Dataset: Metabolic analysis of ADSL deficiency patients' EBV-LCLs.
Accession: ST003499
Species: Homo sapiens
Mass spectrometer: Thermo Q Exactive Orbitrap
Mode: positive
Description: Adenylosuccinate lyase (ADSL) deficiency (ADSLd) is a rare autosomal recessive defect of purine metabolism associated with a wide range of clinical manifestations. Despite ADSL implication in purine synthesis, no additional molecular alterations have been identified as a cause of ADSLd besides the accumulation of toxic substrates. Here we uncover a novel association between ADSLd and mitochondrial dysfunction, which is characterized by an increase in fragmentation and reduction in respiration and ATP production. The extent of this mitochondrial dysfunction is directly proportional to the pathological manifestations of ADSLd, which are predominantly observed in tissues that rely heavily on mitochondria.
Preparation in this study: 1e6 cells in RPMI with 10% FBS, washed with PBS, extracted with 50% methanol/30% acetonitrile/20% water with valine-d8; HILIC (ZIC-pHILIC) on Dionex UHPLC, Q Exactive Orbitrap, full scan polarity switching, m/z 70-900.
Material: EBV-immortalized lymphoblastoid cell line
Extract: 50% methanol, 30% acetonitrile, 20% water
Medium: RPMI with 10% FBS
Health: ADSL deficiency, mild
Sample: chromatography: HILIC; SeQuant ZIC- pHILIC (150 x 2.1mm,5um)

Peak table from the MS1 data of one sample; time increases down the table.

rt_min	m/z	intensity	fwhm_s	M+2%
1.40	409.280	8.3e5	10	-
1.40	352.246	7.4e5	13	-
1.40	330.264	6.0e5	11	-
1.40	576.410	6.0e5	14	-
1.40	291.192	5.6e5	11	-
1.40	184.073	5.5e5	11	-
1.40	546.400	5.4e5	9	-
1.40	728.521	5.2e5	37	-
1.40	458.348	4.8e5	10	-
1.40	267.172	4.8e5	13	-
1.40	556.442	4.1e5	10	-
1.40	354.336	4.1e5	6	-
1.40	526.431	3.7e5	15	-
1.40	85.391	2.5e5	6	-
1.40	85.393	2.1e5	9	-
1.40	78.615	2.0e5	10	-
1.40	78.614	1.9e5	11	-
1.42	347.290	8.6e5	14	-
1.42	392.265	8.3e5	11	-
1.42	135.080	6.2e5	14	-
1.42	701.558	5.1e5	19	-
1.42	270.242	5.0e5	9	-
1.42	413.266	4.7e5	16	-
1.42	773.492	4.5e5	14	-
1.42	361.233	4.4e5	9	-
1.42	865.649	4.1e5	12	-
1.42	464.286	3.9e5	19	-
1.42	98.571	2.2e5	11	-
1.44	153.091	8.3e5	24	-
1.44	479.323	8.1e5	15	-
1.44	376.234	7.1e5	15	-
1.44	732.583	4.9e5	13	-
1.44	121.101	4.5e5	20	-
1.44	392.253	4.5e5	15	-
1.44	444.332	4.1e5	16	-
1.44	689.558	3.8e5	16	-
1.44	401.262	3.6e5	10	-
1.44	361.306	3.5e5	14	-
1.44	208.170	1.5e5	12	-
1.46	398.241	8.3e5	20	-
1.46	318.191	8.2e5	12	-
1.46	675.543	6.9e5	20	-
1.46	740.464	5.9e5	6	-
1.46	696.437	5.8e5	12	-
1.46	628.382	5.7e5	6	-
1.46	415.211	4.4e5	10	-
1.46	352.306	4.1e5	6	-
1.46	374.363	3.7e5	14	-
1.46	311.186	3.5e5	10	-
1.46	341.196	3.2e5	8	-
1.46	272.186	2.9e5	5	-
1.46	308.280	1.6e5	6	-
1.48	432.237	7.8e5	11	-
1.48	125.096	6.5e5	13	-
1.48	387.180	6.5e5	12	-
1.48	209.154	6.1e5	19	-
1.48	563.550	6.0e5	11	-
1.48	256.263	5.9e5	45	-
1.48	540.331	5.8e5	12	-
1.48	562.343	5.6e5	10	-
1.48	97.065	5.3e5	12	-
1.48	650.397	5.3e5	10	-
1.48	255.159	5.0e5	7	-
1.48	482.324	4.7e5	10	-
1.48	584.356	4.3e5	14	-
1.48	195.138	3.9e5	10	-
1.48	496.304	3.7e5	11	-
1.48	95.086	3.7e5	17	-
1.48	480.345	3.5e5	9	-
1.48	118.065	3.5e5	22	-
1.48	306.191	3.4e5	9	-
1.48	181.122	3.2e5	17	-
1.48	191.143	3.0e5	12	-
1.48	183.138	3.0e5	11	-
1.48	278.248	1.6e5	6	-
1.48	304.212	1.3e5	6	-
1.50	316.212	8.1e5	10	-
1.50	518.317	6.7e5	9	-
1.50	334.186	6.1e5	11	-
1.50	211.133	5.6e5	10	-
1.50	450.352	5.5e5	22	-
1.50	606.370	4.9e5	14	-
1.50	274.165	4.8e5	14	-
1.50	242.211	4.0e5	9	-
1.50	294.243	3.7e5	11	-
1.50	198.185	3.5e5	16	-
1.50	267.159	3.4e5	15	-
1.50	272.150	3.3e5	16	-
1.50	320.207	3.3e5	9	-
1.50	284.295	2.8e5	42	-
1.50	378.212	2.5e5	14	-
1.50	648.379	2.4e5	9	-
1.52	325.248	8.0e5	9	-
1.52	251.185	6.2e5	10	-
1.52	207.159	5.3e5	10	-
1.52	434.339	4.9e5	9	-
1.52	508.376	4.7e5	12	-
1.52	111.080	3.8e5	20	-
1.52	139.112	3.6e5	5	-
1.52	474.290	3.6e5	11	-
1.52	101.060	3.5e5	16	-
1.52	392.228	3.5e5	11	-
1.52	309.127	3.4e5	5	-
1.52	288.180	3.0e5	9	-
1.54	123.081	6.3e5	15	-
1.54	262.165	5.3e5	10	-
1.54	123.117	4.5e5	15	-
1.54	311.233	4.2e5	8	-
1.54	115.075	4.2e5	12	-
1.54	348.202	3.7e5	11	-
1.54	452.394	3.1e5	19	-
1.54	229.143	2.9e5	9	-
1.54	560.328	2.8e5	5	-
1.54	332.207	2.5e5	9	-
1.56	336.201	6.9e5	8	-
1.56	167.107	5.1e5	19	-
1.56	169.122	5.1e5	6	-
1.56	324.202	4.7e5	6	-
1.56	400.342	4.3e5	9	-
1.56	260.149	4.2e5	10	-
1.56	169.086	3.8e5	16	-
1.56	137.096	3.6e5	15	-
1.56	466.329	3.4e5	10	-
1.56	494.324	3.2e5	8	-
1.56	192.102	3.2e5	13	-
1.56	399.357	3.1e5	8	-
1.56	276.144	2.9e5	9	-
1.56	242.175	2.9e5	6	-
1.56	165.091	2.4e5	10	-
1.56	350.217	2.1e5	6	-
1.58	212.164	8.1e5	12	-
1.58	278.160	4.7e5	8	-
1.58	180.102	4.7e5	10	-
1.58	151.123	4.5e5	15	-
1.58	179.128	4.2e5	9	-
1.58	227.128	4.0e5	9	-
1.58	760.512	3.6e5	6	-
1.58	372.311	3.4e5	8	-
1.58	292.175	3.1e5	11	-
1.58	193.122	3.1e5	9	-
1.58	187.133	2.9e5	6	-
1.58	81.618	2.7e5	10	-
1.58	197.117	2.6e5	9	-
1.58	185.117	2.6e5	10	-
1.60	173.117	7.3e5	10	-
1.60	183.102	7.1e5	11	-
1.60	193.143	6.2e5	9	-
1.60	230.175	6.1e5	6	-
1.60	304.175	3.8e5	12	-
1.60	230.248	3.1e5	5	-
1.60	208.108	2.7e5	10	-
1.60	272.258	2.5e5	8	-
1.60	428.249	2.5e5	6	-
1.60	276.181	2.3e5	10	-
1.63	122.096	6.4e5	14	-
1.63	313.176	4.5e5	14	-
1.63	234.134	3.7e5	273	-
1.63	836.543	2.5e5	9	-
1.63	201.112	2.2e5	6	-
1.63	742.571	1.9e5	23	-
1.65	314.181	6.4e5	5	-
1.65	228.123	6.2e5	9	-
1.65	192.160	6.1e5	6	-
1.65	225.134	5.3e5	7	-
1.65	261.121	4.9e5	13	-
1.65	192.069	4.5e5	5	-
1.65	219.113	4.2e5	12	-
1.65	198.112	3.8e5	5	-
1.65	218.138	3.8e5	6	-
1.65	141.091	3.7e5	20	-
1.65	212.149	3.7e5	5	-
1.65	204.123	3.7e5	7	-
1.65	257.149	3.6e5	9	-
1.65	156.138	3.4e5	17	-
1.65	200.128	3.2e5	7	-
1.65	256.165	3.2e5	6	-
1.65	171.102	2.6e5	20	-
1.65	190.098	2.4e5	17	-
1.65	242.139	2.4e5	5	-
1.65	144.102	2.4e5	47	-
1.67	186.112	8.3e5	10	-
1.67	213.113	6.5e5	20	-
1.67	328.160	6.4e5	6	-
1.67	139.075	4.1e5	17	-
1.67	158.081	4.1e5	10	-
1.67	107.086	3.4e5	27	-
1.67	246.133	3.4e5	14	-
1.67	244.118	2.8e5	11	-
1.67	72.044	2.7e5	7	-
1.67	128.107	2.5e5	12	-
1.67	232.118	2.3e5	10	-
1.67	743.541	1.9e5	9	-
1.69	156.102	6.2e5	9	-
1.69	174.113	5.3e5	7	-
1.69	128.071	3.5e5	17	-
1.69	198.124	2.8e5	6	-
1.69	212.081	1.8e5	21	-
1.69	184.097	1.7e5	7	-
1.71	212.087	5.3e5	20	-
1.71	187.108	2.6e5	9	-
1.71	538.519	2.4e5	17	-
1.71	164.067	2.1e5	29	-
1.71	217.118	2.1e5	6	-
1.73	212.085	4.1e5	19	-
1.73	339.345	3.7e5	36	-
1.73	145.097	3.3e5	19	-
1.73	152.047	2.4e5	30	-
1.73	146.081	2.3e5	20	-
1.73	730.572	2.1e5	9	-
1.73	779.577	2.0e5	9	-
1.73	769.592	1.8e5	11	-
1.75	754.535	8.2e5	45	-
1.75	216.066	7.5e5	29	-
1.75	180.044	3.6e5	30	-
1.75	202.107	3.5e5	14	-
1.75	157.097	2.8e5	16	-
1.75	393.207	2.0e5	21	-
1.75	433.328	1.9e5	19	-
1.75	87.511	1.0e5	10	-
1.77	242.100	6.4e5	10	-
1.77	193.095	3.7e5	14	-
1.77	186.076	3.0e5	22	-
1.77	213.094	2.8e5	22	-
1.77	299.306	2.3e5	24	-
1.77	204.087	2.3e5	25	-
1.77	186.124	1.9e5	20	-
1.77	111.044	1.9e5	14	-
1.77	740.521	1.9e5	9	-
1.77	198.185	1.8e5	37	-
1.77	111.055	1.6e5	6	-
1.77	139.112	1.5e5	27	-
1.77	464.286	1.5e5	14	-
1.77	234.918	1.3e5	7	-
1.79	86.060	6.8e5	32	-
1.79	250.051	6.3e5	30	-
1.79	330.008	5.6e5	59	-
1.79	195.088	4.9e5	21	-
1.79	127.050	3.2e5	15	-
1.79	198.087	2.9e5	10	-
1.79	344.035	2.7e5	35	-
1.79	729.523	2.0e5	20	-
1.79	336.109	1.6e5	20	-
1.79	802.666	1.4e5	9	-
1.81	98.984	3.7e5	72	-
1.81	123.040	2.5e5	22	-
1.81	346.032	2.2e5	31	-
1.81	777.561	1.9e5	15	-
1.81	728.557	1.5e5	12	-
1.83	315.159	4.0e5	19	-
1.83	315.174	3.7e5	29	-
1.83	235.913	2.4e5	14	-
1.83	445.165	2.4e5	22	-
1.83	409.281	1.4e5	9	-
1.83	267.172	1.3e5	10	-
1.85	328.011	4.6e5	67	-
1.85	352.133	1.9e5	20	-
1.85	267.159	1.5e5	30	-
1.85	764.521	1.2e5	9	-
1.88	393.307	3.3e5	15	-
1.88	112.087	3.0e5	22	-
1.88	275.104	2.7e5	29	-
1.88	386.378	2.4e5	10	-
1.88	97.991	2.3e5	22	-
1.88	318.191	1.8e5	17	-
1.88	393.499	1.1e5	7	-
1.90	122.081	4.4e5	52	-
1.90	111.067	2.8e5	45	-
1.90	132.066	1.3e5	5	-
1.92	332.005	1.5e5	52	-
1.92	274.165	1.4e5	21	-
1.92	250.178	1.2e5	29	-
1.94	139.018	8.1e5	16	-
1.94	361.306	1.8e5	21	-
1.94	123.117	1.7e5	21	-
1.94	320.243	1.5e5	44	-
1.94	304.262	1.3e5	16	-
1.96	334.186	1.4e5	17	-
1.96	213.123	1.2e5	11	-
1.98	563.551	2.1e5	26	-
1.98	284.286	1.6e5	20	-
1.98	371.327	1.5e5	17	-
1.98	336.202	1.3e5	6	-
1.98	610.184	1.1e5	11	-
2.00	260.149	1.8e5	35	-
2.00	262.165	1.5e5	17	-
2.02	202.086	2.0e5	24	-
2.02	144.927	1.2e5	9	-
2.02	268.263	1.2e5	16	-
2.02	151.112	1.0e5	12	-
2.04	228.232	1.4e5	16	-
2.04	211.133	1.3e5	22	-
2.04	230.248	1.1e5	17	-
2.04	236.149	9.4e4	11	-
2.04	179.107	9.2e4	17	-
2.06	253.155	8.1e5	37	-
2.06	880.717	2.0e5	41	-
2.06	88.112	1.7e5	30	-
2.06	192.138	1.4e5	19	-
2.06	187.133	1.3e5	26	-
2.06	155.070	1.3e5	25	-
2.06	106.086	1.0e5	7	-
2.08	302.196	8.0e5	16	-
2.08	263.082	1.8e5	34	-
2.08	275.136	1.5e5	22	-
2.10	300.290	5.0e5	24	-
2.10	194.115	2.1e5	20	-
2.10	74.060	1.3e5	39	-
2.10	225.148	8.6e4	9	-
2.10	358.050	8.1e4	7	-
2.12	165.091	1.0e5	19	-
2.15	179.128	1.4e5	20	-
2.15	254.158	1.3e5	25	-
2.15	185.117	1.2e5	29	-
2.17	242.139	1.1e5	15	-
2.19	164.074	1.1e5	17	-
2.19	221.138	1.0e5	26	-
2.19	537.166	8.9e4	24	-
2.19	143.107	8.6e4	5	-
2.19	109.065	8.3e4	12	-
2.21	72.044	2.4e5	20	-
2.21	212.149	1.4e5	11	-
2.21	314.180	1.2e5	15	-
2.21	174.992	8.0e4	22	-
2.23	152.100	1.1e5	14	-
2.23	156.085	1.0e5	10	-
2.23	84.044	9.4e4	20	-
2.23	169.097	7.4e4	10	-
2.23	187.097	7.2e4	6	-
2.25	177.063	2.0e5	24	-
2.25	173.078	1.5e5	20	-
2.25	89.060	9.6e4	64	-
2.25	111.044	7.5e4	15	-
2.25	127.112	7.2e4	16	-
2.27	192.160	4.9e5	22	-
2.27	110.060	2.9e5	25	-
2.27	160.133	1.5e5	25	-
2.27	140.107	1.3e5	20	-
2.27	148.112	1.1e5	19	-
2.27	264.144	8.0e4	19	-
2.29	138.091	8.2e5	24	-
2.29	246.170	6.2e5	20	-
2.29	168.123	5.0e5	12	-
2.29	212.091	3.4e5	15	-
2.29	124.076	1.9e5	25	-
2.29	272.186	1.9e5	29	-
2.29	133.076	1.8e5	29	-
2.29	187.144	1.4e5	25	-
2.29	162.128	1.4e5	21	-
2.29	219.097	1.3e5	19	-
2.29	208.154	1.1e5	31	-
2.29	115.123	1.1e5	22	-
2.29	296.052	9.8e4	16	-
2.29	213.123	9.4e4	22	-
2.29	271.115	9.3e4	16	-
2.29	318.900	8.5e4	12	-
2.29	182.081	7.8e4	9	-
2.31	271.075	7.0e5	16	-
2.31	152.071	3.9e5	11	-
2.31	210.110	3.8e5	6	-
2.31	234.918	3.5e5	24	-
2.31	192.069	3.2e5	7	-
2.31	208.133	2.4e5	25	-
2.31	247.167	2.2e5	9	-
2.31	242.100	2.2e5	11	-
2.31	225.135	2.0e5	10	-
2.31	212.087	1.3e5	17	-
2.31	206.139	1.3e5	22	-
2.31	219.142	1.1e5	22	-
2.31	174.055	1.1e5	9	-
2.31	133.086	1.1e5	20	-
2.33	274.910	1.8e5	15	-
2.33	212.106	1.2e5	10	-
2.33	189.095	1.2e5	11	-
2.33	193.095	8.5e4	7	-
2.33	260.186	8.1e4	11	-
2.33	132.066	7.4e4	22	-
2.35	198.087	1.1e5	14	-
2.35	170.092	8.8e4	10	-
2.35	199.181	7.9e4	11	-
2.35	186.076	7.8e4	7	-
2.35	102.055	7.8e4	19	-
2.37	149.117	9.9e4	15	-
2.37	245.150	8.3e4	16	-
2.40	296.918	9.0e4	15	-
2.44	276.196	2.0e5	138	-
2.44	190.957	1.1e5	39	-
2.44	540.447	1.1e5	26	-
2.44	256.059	1.1e5	19	-
2.44	225.149	7.2e4	10	-
2.46	188.958	1.1e5	27	-
2.46	358.050	1.1e5	17	-
2.46	180.159	1.0e5	11	-
2.46	395.356	9.5e4	25	-
2.48	288.253	1.1e5	74	-
2.48	224.186	1.0e5	79	-
2.50	210.170	1.6e5	45	-
2.50	250.988	1.3e5	35	-
2.50	439.382	1.3e5	40	-
2.50	570.457	1.0e5	22	-
2.50	360.047	9.1e4	24	-
